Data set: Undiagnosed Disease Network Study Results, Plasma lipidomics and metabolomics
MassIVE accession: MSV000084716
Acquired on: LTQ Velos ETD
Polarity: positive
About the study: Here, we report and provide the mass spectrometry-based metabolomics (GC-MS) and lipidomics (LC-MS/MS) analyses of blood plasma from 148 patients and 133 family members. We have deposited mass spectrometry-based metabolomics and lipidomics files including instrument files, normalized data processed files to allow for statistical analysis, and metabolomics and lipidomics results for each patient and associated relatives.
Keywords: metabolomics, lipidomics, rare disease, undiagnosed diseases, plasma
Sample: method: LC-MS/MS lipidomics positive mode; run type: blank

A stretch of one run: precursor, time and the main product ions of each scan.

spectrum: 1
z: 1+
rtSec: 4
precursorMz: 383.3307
mz: [154.9102,159.0298,163.1408,175.1381,229.1362,233.1912,239.0940,247.1765,253.1696,285.2333,292.9327,297.2279,297.9821,300.9482,309.2989,323.1742,325.0972,326.0074,339.2019,341.0942,365.2355,366.2415]
intensity: [6,6,9,6,8,7,7,14,12,6,6,9,14,17,17,10,14,7,9,14,100,18]

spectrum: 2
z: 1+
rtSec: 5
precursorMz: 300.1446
mz: [123.1170,137.8596,188.1366,197.1043,204.9999,213.1388,215.1768,227.9877,237.9851,239.3027,240.9784,243.0192,244.0165,251.1646,258.0298,264.2879,272.3178,281.2114,282.2907,283.1885,284.1704]
intensity: [5,4,6,7,8,6,15,7,22,8,4,7,6,16,25,10,4,4,100,60,16]

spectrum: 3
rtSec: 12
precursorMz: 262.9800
mz: [105.0251,118.9340,122.1307,127.9058,149.0193,165.0874,181.1252,199.1208,203.2126,204.1188,204.9922,209.0704,217.2769,221.1299,221.9737,223.0941,234.2762,236.0931,244.0676,245.2904,246.1658]
intensity: [50,3,4,5,6,15,47,5,16,6,17,4,6,13,16,6,8,8,3,100,6]

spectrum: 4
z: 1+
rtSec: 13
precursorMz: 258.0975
mz: [98.1224,133.8630,142.1290,158.1912,168.2011,177.1311,179.1089,186.1393,194.1895,195.1000,198.0902,200.0366,202.2046,214.9649,217.1317,228.1169,230.2879,240.0223,241.1402]
intensity: [7,9,15,7,5,9,24,12,8,4,12,6,5,17,13,15,4,100,64]

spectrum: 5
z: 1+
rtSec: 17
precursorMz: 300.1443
mz: [125.1067,138.0955,193.1966,198.2405,200.1082,213.1511,229.8257,238.9109,240.2402,241.0306,242.1050,242.9173,254.2032,256.2768,258.2108,271.1001,282.3379,283.2466]
intensity: [4,6,4,4,9,7,8,6,23,11,46,4,44,8,43,13,39,100]

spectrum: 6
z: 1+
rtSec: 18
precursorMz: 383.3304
mz: [135.0681,147.1554,161.1567,175.1663,189.0451,191.1943,239.2236,247.2511,257.2674,266.0665,284.9919,296.0402,299.0483,301.1902,311.2185,312.2214,321.3384,322.1446,323.1603,339.2408,365.2855,366.2971]
intensity: [15,8,7,4,8,7,8,23,5,4,6,5,8,15,5,4,5,5,23,15,100,28]

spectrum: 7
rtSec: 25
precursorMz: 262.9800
mz: [104.9648,132.0687,151.1284,164.8955,217.1066,221.2357,245.1299]
intensity: [34,100,4,4,4,7,45]

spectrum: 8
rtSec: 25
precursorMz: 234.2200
mz: [128.9534,234.2215]
intensity: [23,100]

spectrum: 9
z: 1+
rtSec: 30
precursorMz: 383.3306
mz: [106.9615,109.1334,147.0948,157.0071,161.1721,163.1314,177.1371,215.1972,239.1480,247.2393,271.1903,285.1512,295.2473,298.7960,299.9351,300.9610,322.9182,325.1322,339.1758,340.8398,365.3430,366.2389]
intensity: [5,5,7,7,5,7,6,8,7,22,13,11,7,16,5,15,12,8,7,11,100,15]

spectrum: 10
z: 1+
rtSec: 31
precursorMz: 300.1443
mz: [97.1259,157.0370,161.0272,164.9421,178.0568,182.1992,197.1029,199.1931,201.8228,225.0942,238.1967,240.2959,240.9555,246.9995,254.9815,258.2431,258.9909,265.0129,274.3078,275.9413,282.2344,283.1574]
intensity: [4,4,7,4,4,5,18,10,5,4,6,12,5,12,13,30,10,9,7,5,100,40]

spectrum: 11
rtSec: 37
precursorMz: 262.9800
mz: [105.0752,132.1211,165.1071,181.0322,205.0260,245.1942]
intensity: [20,100,6,9,6,32]

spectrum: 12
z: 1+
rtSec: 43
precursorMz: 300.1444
mz: [148.1594,157.1420,168.1747,171.1178,172.1465,181.0873,186.1439,193.1075,215.0942,216.1780,219.0177,237.0986,241.1880,241.9373,246.9842,258.9547,264.3145,265.1924,268.8693,283.3134]
intensity: [12,9,5,4,3,3,7,3,5,11,7,7,20,5,9,10,7,9,15,100]

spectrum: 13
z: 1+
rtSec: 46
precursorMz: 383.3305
mz: [95.0456,107.0773,159.1485,165.0902,211.1266,239.1790,243.1566,247.3082,253.2150,271.2390,301.0757,321.1994,323.0756,324.1933,325.1554,325.9249,326.8556,337.2048,339.0897,348.1080,365.2756,366.2685]
intensity: [5,6,5,7,8,8,5,33,13,7,20,6,18,11,19,7,8,6,8,6,100,25]

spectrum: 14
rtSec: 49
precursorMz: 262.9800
mz: [104.9780,128.9336,132.0676,164.9995,175.0545,179.1838,180.9713,203.0677,205.0816,217.1151,244.1778,245.2758]
intensity: [32,7,100,6,3,6,10,14,13,4,3,46]

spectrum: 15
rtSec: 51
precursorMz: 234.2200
mz: [128.9535,234.2216]
intensity: [21,100]

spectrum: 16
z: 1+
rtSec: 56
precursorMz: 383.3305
mz: [95.1159,157.0873,163.1725,185.1591,199.1327,219.0867,243.2016,253.2859,273.3046,285.3097,295.2020,298.9985,307.3441,309.3665,323.0751,323.9046,325.2248,339.1205,347.3016,355.3918,365.3600,366.3247]
intensity: [5,4,6,5,8,5,6,9,5,11,6,12,4,4,16,5,15,6,8,7,100,4]

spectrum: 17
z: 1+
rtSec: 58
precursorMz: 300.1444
mz: [99.0651,139.0132,156.0806,165.2010,170.0832,197.1026,200.0870,224.1200,239.1890,240.1163,241.0805,242.0804,244.2359,254.1783,256.9516,258.2924,258.9606,264.3051,265.1370,282.2520,283.2113]
intensity: [3,4,8,5,4,5,6,5,9,14,12,8,7,4,5,6,8,12,22,87,100]

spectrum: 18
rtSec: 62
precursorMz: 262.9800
mz: [105.0572,132.1157,146.1210,164.9669,181.0043,201.0337,203.2244,218.9648,221.0152,234.1085,245.3028]
intensity: [16,100,4,7,8,5,8,4,3,5,16]

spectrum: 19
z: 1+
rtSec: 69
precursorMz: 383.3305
mz: [147.0731,159.1240,163.2104,165.1925,175.1550,187.1612,201.1719,213.2687,239.1737,253.2723,285.2727,301.1756,305.1627,309.2817,323.0025,324.0603,325.1735,327.3849,341.0867,365.2613,366.1904,367.2166]
intensity: [11,8,15,5,8,5,8,7,9,5,12,13,6,5,24,6,12,7,6,100,8,5]

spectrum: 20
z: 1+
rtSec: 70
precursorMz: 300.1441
mz: [123.1065,153.1857,158.1821,168.0632,189.9515,202.1185,204.9600,210.0124,214.2518,237.0377,239.8845,240.9757,242.1413,243.2603,244.1860,246.1992,255.2993,256.0906,264.2107,282.1966,283.2174,291.7389]
intensity: [7,7,8,6,7,7,9,5,17,8,13,20,6,13,12,7,8,7,6,100,85,18]

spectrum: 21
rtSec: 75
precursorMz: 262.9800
mz: [105.0651,109.1250,135.1797,146.9630,163.0990,164.8748,179.1174,180.9377,189.2000,189.9337,190.9407,205.1703,205.8246,207.0685,219.1454,221.2276,222.1619,227.1979,235.2833,239.9344,246.1861]
intensity: [100,8,10,6,4,27,5,19,20,13,8,20,8,10,17,9,10,15,13,6,6]

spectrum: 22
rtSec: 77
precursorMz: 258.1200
mz: [142.1592,143.1623,186.0585]
intensity: [100,19,33]

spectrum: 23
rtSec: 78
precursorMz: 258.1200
mz: [88.0808,141.1694,145.9463,150.0094,153.0773,157.0237,160.0550,163.0584,174.2249,176.0619,195.2273,199.0361,214.1530,223.2814,226.2403,240.2896,241.2238]
intensity: [5,5,8,12,10,4,7,4,10,4,10,5,26,7,9,76,100]

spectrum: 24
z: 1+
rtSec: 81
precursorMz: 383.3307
mz: [157.1056,159.0653,175.1131,183.1123,209.0552,239.1696,247.1670,253.2563,255.2008,257.3047,295.2530,297.8760,299.0769,300.8575,322.9244,325.0805,339.1487,341.0943,347.2302,348.2722,365.3246,366.2600]
intensity: [6,7,8,7,6,10,29,8,13,10,7,18,7,10,20,6,9,13,13,7,100,24]

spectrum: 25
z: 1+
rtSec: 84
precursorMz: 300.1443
mz: [81.0280,123.1010,144.9511,157.0618,168.0971,170.1904,186.1188,197.0790,215.1071,218.1853,226.1381,240.0925,240.9313,242.2730,256.2476,259.0910,260.0140,262.0495,274.9997,277.0691,282.2365,283.2397]
intensity: [6,5,6,15,14,6,10,5,11,6,5,26,7,7,28,26,13,12,5,6,53,100]

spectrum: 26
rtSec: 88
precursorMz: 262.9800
mz: [104.9506,123.1638,132.0855,155.1232,165.0653,181.1427,193.1104,194.2357,203.0656,204.1297,205.0563,227.2026,243.7264,245.1884]
intensity: [24,4,100,3,6,4,8,3,5,7,4,7,4,54]

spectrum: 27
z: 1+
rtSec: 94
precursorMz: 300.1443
mz: [88.1096,128.0901,157.1851,172.1908,205.2568,213.1659,215.0916,236.0982,236.7726,239.2603,240.2620,241.9953,258.8698,262.2656,263.0035,264.2657,265.2482,271.1736,272.7930,282.2891,283.1730]
intensity: [6,8,6,5,11,3,6,8,4,4,31,6,4,4,5,11,6,5,3,49,100]

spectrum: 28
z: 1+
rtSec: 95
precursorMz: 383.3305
mz: [143.1688,157.1376,162.9894,191.1924,203.1693,229.2276,239.2058,247.2241,257.2459,285.0873,298.9235,301.0598,323.0302,325.0731,327.2326,337.3130,339.3027,341.3272,347.3232,353.2968,365.2217,366.1263]
intensity: [6,14,8,9,6,10,9,13,6,11,10,21,27,8,12,6,7,8,11,8,100,17]

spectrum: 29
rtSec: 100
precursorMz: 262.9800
mz: [105.0696,132.1313,149.1066,151.1650,164.9972,175.1505,181.0083,196.2437,205.1593,217.2068,221.1223,235.2440,245.2528,246.1542]
intensity: [20,100,5,5,9,4,5,3,5,3,10,3,43,10]

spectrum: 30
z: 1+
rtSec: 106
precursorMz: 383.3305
mz: [109.1220,163.1801,187.2111,219.2717,225.1737,226.1460,227.2255,229.1906,253.2991,265.0922,269.2533,285.2346,297.7013,309.3280,323.0902,324.9457,337.3464,338.9052,340.1036,341.1620,343.2887,365.3460]
intensity: [3,5,4,3,3,4,3,6,8,4,4,4,4,4,11,11,6,4,4,3,4,100]

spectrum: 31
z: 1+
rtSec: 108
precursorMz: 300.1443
mz: [70.1027,135.1693,140.9050,142.1799,200.1254,209.1357,211.2275,214.1665,215.1093,218.1841,218.9708,236.8539,240.2350,241.1707,242.0763,257.3242,258.2560,258.9352,282.1480,283.2719,284.3335]
intensity: [6,11,6,4,10,5,6,5,9,8,9,6,16,4,6,6,5,15,57,100,4]

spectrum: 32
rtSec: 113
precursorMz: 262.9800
mz: [105.0465,122.0614,128.9883,132.1396,133.0239,147.1024,165.0112,179.1189,180.8318,203.1999,205.1915,219.0963,244.2088,245.2523,246.2461]
intensity: [27,4,6,100,7,4,5,7,20,17,10,3,3,63,8]

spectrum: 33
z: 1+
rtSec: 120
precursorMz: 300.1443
mz: [108.0647,111.0200,139.0742,158.1188,187.1259,198.0015,199.1023,205.1550,214.9863,230.1595,240.0568,241.0134,242.0870,256.0146,258.8696,264.2814,265.3004,272.1117,273.2978,277.1369,282.0889,283.1783]
intensity: [5,7,9,6,12,11,13,5,8,6,13,18,19,11,13,8,5,7,5,5,100,90]

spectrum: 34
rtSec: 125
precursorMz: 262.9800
mz: [105.0524,129.1711,132.0648,165.0710,180.9608,191.0671,199.9315,202.9895,217.0003,221.1021,235.1471,245.2653]
intensity: [17,4,100,6,9,3,3,6,9,3,4,36]

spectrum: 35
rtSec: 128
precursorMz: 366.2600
mz: [152.9438,165.1151,191.1796,226.1742,240.2406,251.2051,262.1372,268.2566,279.2422,281.0484,281.9385,282.9707,284.9000,303.2420,306.2105,307.1017,309.0854,310.3797,331.3036,348.2350,349.3554,349.9650]
intensity: [8,8,7,8,14,7,8,11,39,29,11,7,10,10,12,10,8,16,34,23,100,9]

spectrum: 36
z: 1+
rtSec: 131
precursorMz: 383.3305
mz: [109.1089,149.1945,173.1752,175.1498,239.2553,253.2801,257.0596,262.9981,284.8982,295.3124,297.0253,301.2505,323.1131,325.2526,341.3531,355.3975,365.2004,366.2625]
intensity: [5,4,4,4,5,3,4,3,100,3,4,6,16,6,5,5,70,13]

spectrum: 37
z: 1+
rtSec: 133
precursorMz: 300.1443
mz: [88.0770,114.0650,123.1664,167.1150,170.1174,180.9549,182.1788,194.2339,223.0873,223.9047,224.9019,240.1556,240.9129,242.2055,244.2006,254.3086,258.8869,265.2624,268.2841,277.0305,282.1336,283.1625]
intensity: [5,4,7,6,5,8,6,4,12,3,13,25,13,5,12,9,11,19,8,30,86,100]

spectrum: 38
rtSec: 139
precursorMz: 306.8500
mz: [121.0283,138.9927,164.9204,213.0546,306.8513]
intensity: [14,5,100,5,30]

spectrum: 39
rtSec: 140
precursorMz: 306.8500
mz: [117.1459,138.0102,163.9918,179.1777,183.1743,191.2018,209.2357,220.2419,222.1630,227.2683,231.1440,244.1328,265.0618,266.0047,270.1485,271.2753,284.7961,289.2683]
intensity: [6,5,6,7,3,3,7,4,3,4,3,7,11,3,3,20,3,100]

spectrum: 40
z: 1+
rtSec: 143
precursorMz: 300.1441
mz: [125.1633,167.9915,169.1380,186.9669,200.1292,200.7633,209.1333,215.1124,238.1707,240.2444,241.1633,248.1974,256.0969,256.9375,258.1686,264.3122,265.2197,268.0294,272.2080,282.1646,283.2176]
intensity: [8,6,5,3,3,4,5,6,3,24,15,6,3,5,7,4,8,6,4,100,68]

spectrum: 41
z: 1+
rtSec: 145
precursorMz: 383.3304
mz: [109.0890,142.9663,163.0788,197.1132,213.1363,247.2718,253.1701,257.2349,271.1880,281.1022,284.9048,291.2691,298.1330,309.3625,323.0818,325.1997,327.2217,337.1398,347.3510,351.1035,365.2313,366.2374]
intensity: [6,6,20,6,7,14,11,7,17,8,21,7,6,9,21,19,6,10,8,6,100,22]

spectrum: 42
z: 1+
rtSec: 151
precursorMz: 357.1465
mz: [159.1948,173.0477,179.2308,181.1162,223.1036,264.2807,270.2620,272.0757,274.9841,283.3052,295.0042,297.1971,299.1275,301.2556,311.2936,312.0081,313.1852,315.0892,317.9250,321.2045,339.3243,340.2502]
intensity: [5,9,7,11,6,7,5,21,26,14,8,19,21,7,5,6,7,11,10,6,100,13]

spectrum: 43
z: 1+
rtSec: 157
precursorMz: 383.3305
mz: [107.0968,108.9585,161.0651,163.1773,165.0957,189.0206,193.1770,203.1812,239.1934,255.2341,267.2339,271.2572,301.0274,302.1695,323.1894,325.0610,337.3026,351.2755,355.3436,356.9109,365.2498,366.3445]
intensity: [10,6,5,11,10,6,5,5,8,6,10,14,35,5,28,14,6,9,20,8,100,9]

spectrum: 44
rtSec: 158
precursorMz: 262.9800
mz: [95.0621,99.0424,105.0687,129.0043,132.1082,146.1874,161.1443,163.0470,165.1446,181.0483,203.1187,205.2503,233.0375,245.2192]
intensity: [5,3,49,9,99,7,4,5,11,27,12,7,4,100]

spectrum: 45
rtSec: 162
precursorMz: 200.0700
mz: [88.1174,140.0020,158.0246,159.0927,168.1799,172.1711,182.1159,183.0426]
intensity: [4,100,44,17,16,5,81,16]

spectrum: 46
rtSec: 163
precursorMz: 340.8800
mz: [128.9535,234.9178,340.8817]
intensity: [100,35,15]

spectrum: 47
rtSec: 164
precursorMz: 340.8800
mz: [83.1023,106.9936,149.1731,215.0089,227.0020,236.0904,237.9659,239.2690,243.1420,247.2208,259.0475,267.3098,280.2440,281.1339,283.0431,285.2489,294.0864,295.2194,297.0764,322.1565,323.2598,324.9268]
intensity: [21,41,26,29,20,16,14,17,22,23,42,74,24,22,41,100,20,34,16,70,98,41]

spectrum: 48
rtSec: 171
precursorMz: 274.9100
mz: [88.0926,101.0926,125.1682,128.1141,129.0367,150.8671,169.1196,175.8884,187.2159,194.1173,201.0942,211.2259,215.0911,217.0222,230.0342,233.2112,234.0953,239.1765,243.1849,254.7280,257.2520,258.2728]
intensity: [11,10,4,5,12,16,10,14,17,7,14,10,10,10,10,34,10,14,10,9,100,32]

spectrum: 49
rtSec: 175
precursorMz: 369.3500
mz: [135.0403,147.1598,149.0074,161.0952,175.0914,179.1951,189.2050,203.1422,205.2433,215.2208,217.2091,229.2803,233.2359,243.1707,247.2615,257.2792,259.2835,273.2446,285.1476,287.1868,313.2632,351.2690]
intensity: [36,30,29,49,26,14,58,43,21,33,20,29,61,96,22,47,39,41,21,100,24,18]

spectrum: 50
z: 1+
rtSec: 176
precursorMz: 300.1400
mz: [83.0022,108.0112,118.9637,145.9247,148.9557,158.0187,162.2082,186.1053,203.2189,218.2175,225.0757,238.1647,239.1052,239.9968,241.9935,243.0896,256.1237,258.9706,263.8926,281.7626,282.9212,283.8014]
intensity: [4,3,4,6,4,3,5,8,14,4,7,10,3,15,20,14,5,15,19,16,100,7]

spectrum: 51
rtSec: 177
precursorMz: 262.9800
mz: [104.9615,111.1282,132.1562,133.0161,160.1855,165.1197,165.8013,181.1566,191.1980,203.1343,205.2514,217.1862,221.1026,234.1412,244.2099,245.2200]
intensity: [31,3,100,4,4,11,3,4,7,13,9,7,4,3,4,45]

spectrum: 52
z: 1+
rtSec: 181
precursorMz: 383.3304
mz: [81.0028,121.0756,157.1365,213.2017,245.2529,247.2225,253.1910,268.2971,271.1481,285.2711,287.1764,298.0005,299.0696,300.9692,309.2312,322.8911,323.9958,325.0121,339.1903,340.8444,365.2553,366.2761]
intensity: [4,4,10,4,5,19,6,5,8,6,7,7,8,8,4,18,7,10,6,4,100,7]

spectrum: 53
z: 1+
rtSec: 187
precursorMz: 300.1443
mz: [156.0220,189.1186,215.0309,221.1781,222.2811,224.1077,240.0952,240.9308,242.0689,243.0870,250.1795,254.2737,256.0286,258.7304,264.1443,271.0049,277.1781,282.1092,283.2170]
intensity: [12,23,8,5,9,26,38,37,21,12,8,27,16,58,20,6,9,89,100]

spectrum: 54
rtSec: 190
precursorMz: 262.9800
mz: [105.0450,128.9817,132.0637,179.1429,180.9591,192.8390,203.0239,204.1025,205.1897,207.1406,217.2077,219.0956,245.0043]
intensity: [31,7,100,3,5,4,20,3,3,4,7,4,28]

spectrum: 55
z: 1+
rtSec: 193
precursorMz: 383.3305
mz: [107.0810,123.1351,135.1554,157.1602,161.1717,163.0614,175.1503,193.1722,201.1870,247.2980,271.2765,281.0302,295.2970,301.0493,321.2510,322.9520,325.2804,339.1175,341.1570,347.4138,365.2548,366.0234]
intensity: [5,8,5,11,5,7,7,5,5,19,13,7,10,16,6,17,15,6,8,7,100,18]

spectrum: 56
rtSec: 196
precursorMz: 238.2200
mz: [81.0807,99.0829,111.9996,130.1070,152.9673,154.0212,176.1506,178.0365,182.1728,183.1554,195.1890,196.1473,197.1739,210.1817,220.1926]
intensity: [34,13,5,5,14,4,7,14,10,8,12,16,31,27,100]

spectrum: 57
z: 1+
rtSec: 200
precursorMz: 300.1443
mz: [186.1764,197.1719,200.1185,204.1231,212.0100,215.0522,218.0024,227.2824,240.0028,241.0760,247.1815,256.2151,259.1574,282.2020,283.2525]
intensity: [4,4,5,5,5,12,4,16,5,7,4,4,8,100,81]

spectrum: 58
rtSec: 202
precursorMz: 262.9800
mz: [97.0400,105.0503,123.1124,132.1283,146.1737,161.0827,164.9660,175.0823,181.0547,205.2019,217.1305,220.9693,227.2522,235.1128,245.1861]
intensity: [3,33,6,100,4,5,16,9,13,7,8,6,4,3,45]

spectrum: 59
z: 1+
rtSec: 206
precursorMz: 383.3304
mz: [150.9709,163.0431,175.1345,239.2582,247.2448,267.2030,271.1874,292.9087,295.0813,297.9363,300.9306,320.0028,323.0758,323.9651,325.2183,327.1607,339.3264,341.0756,346.7401,355.3026,365.2408,366.2074]
intensity: [8,13,9,6,14,8,5,6,10,6,9,6,23,6,8,11,6,6,5,6,100,17]

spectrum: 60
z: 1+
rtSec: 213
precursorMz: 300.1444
mz: [88.0852,112.0974,165.1296,171.0640,200.1712,205.2297,208.0135,214.9313,225.2322,230.1887,240.1263,240.9746,242.1869,256.2588,260.7309,280.2933,282.2093,283.2562]
intensity: [11,5,12,11,6,7,4,16,5,8,38,13,9,9,8,9,78,100]

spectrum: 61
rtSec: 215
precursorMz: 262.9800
mz: [105.0720,120.9541,128.9920,132.0526,147.1684,161.1849,164.8726,175.1401,179.2326,181.0788,203.1404,204.1241,219.2716,221.2343,228.1652,245.2025,246.2472]
intensity: [41,3,4,100,3,6,13,5,12,9,6,4,5,8,4,75,6]

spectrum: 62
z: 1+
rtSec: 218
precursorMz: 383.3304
mz: [131.1092,139.1626,145.1679,147.1873,157.1498,159.2036,163.1280,213.2586,247.3037,253.2217,285.1284,299.1319,301.1262,303.3257,309.2950,323.0808,325.3537,339.0693,341.3337,347.3537,365.3314,366.4544]
intensity: [5,4,9,5,15,5,8,13,22,12,7,16,12,4,10,18,14,9,7,7,100,15]

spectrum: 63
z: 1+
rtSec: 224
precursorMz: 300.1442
mz: [140.1081,196.1248,198.9053,200.1851,204.2019,205.1603,210.2044,211.2363,215.9660,226.1212,238.1312,239.8303,241.0355,256.1930,258.8195,264.1487,265.1668,268.2997,282.3317,283.1357]
intensity: [6,9,17,3,7,3,13,8,7,4,4,9,37,8,5,27,12,15,67,100]
